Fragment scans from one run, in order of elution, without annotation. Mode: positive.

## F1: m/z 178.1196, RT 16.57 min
strong (>30%): 178.1221
medium (5-30%): 117.9850 120.9796 135.9693 148.9907 159.9752 162.0063 162.9969 163.0059

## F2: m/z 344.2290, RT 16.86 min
strong (>30%): 327.0676 327.0829 327.1953 327.2030 327.2107 344.2280
medium (5-30%): 133.0853 327.0011 327.0778 327.2924

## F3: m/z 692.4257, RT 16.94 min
strong (>30%): 413.2604 414.2635 414.2778 692.4202 692.4314
medium (5-30%): 301.1382 302.1394 414.2520

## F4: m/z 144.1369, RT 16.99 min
strong (>30%): 102.0923 144.1348 144.1382
medium (5-30%): 59.0602 59.0743 60.0425 60.0469 74.0994 102.0866 102.0966 102.1280 103.0998

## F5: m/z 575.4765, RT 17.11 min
strong (>30%): 575.4742
medium (5-30%): 493.2466

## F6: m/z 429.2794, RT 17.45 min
strong (>30%): 59.0645 429.2797
medium (5-30%): 59.0689

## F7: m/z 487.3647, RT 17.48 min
strong (>30%): 429.2621 429.2679 429.2797 487.3625 487.3688

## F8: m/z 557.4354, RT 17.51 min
strong (>30%): 557.4412
medium (5-30%): 59.0614

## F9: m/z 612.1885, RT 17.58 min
strong (>30%): 612.1863
medium (5-30%): 526.9362

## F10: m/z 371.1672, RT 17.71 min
strong (>30%): 355.0724 371.1636

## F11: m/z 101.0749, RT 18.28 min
strong (>30%): 59.0602 59.0645 59.0689 60.0469 101.0712 101.0755
medium (5-30%): 55.0586 58.0687 59.0754 60.0524 60.0820 83.0468

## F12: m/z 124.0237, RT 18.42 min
strong (>30%): 82.9954 82.9980 83.0018 124.0212
medium (5-30%): 64.0192 83.0147 83.0598 83.0662 89.0633 101.0104 111.0058

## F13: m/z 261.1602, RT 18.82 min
strong (>30%): 59.0645 165.1612 177.0636 181.0224 188.1436 196.9538 200.9675 200.9775 201.9642 217.1210 219.0866 244.2159

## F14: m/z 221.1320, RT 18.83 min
strong (>30%): 221.1284 221.1348
medium (5-30%): 62.9832 161.0956 162.0079

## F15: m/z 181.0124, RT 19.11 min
strong (>30%): 98.9758 139.9972 140.0006 140.0039
medium (5-30%): 98.9701 98.9814 122.9801 140.0089

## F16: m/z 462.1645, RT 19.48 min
strong (>30%): 429.0889 429.0947 445.1043 445.1133 445.1222 445.1341 445.1431 462.1601
medium (5-30%): 341.0083 341.0161 341.0239 429.0801

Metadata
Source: Homo sapiens
Preparation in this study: Plasma lipid extraction; UPLC (ACQUITY H-Class) coupled to TripleTOF 5600 mass spectrometer.
Material: plasma
Data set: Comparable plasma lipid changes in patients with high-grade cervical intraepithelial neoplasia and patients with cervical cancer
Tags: Cervical cancer, Lipid metabolism
MassIVE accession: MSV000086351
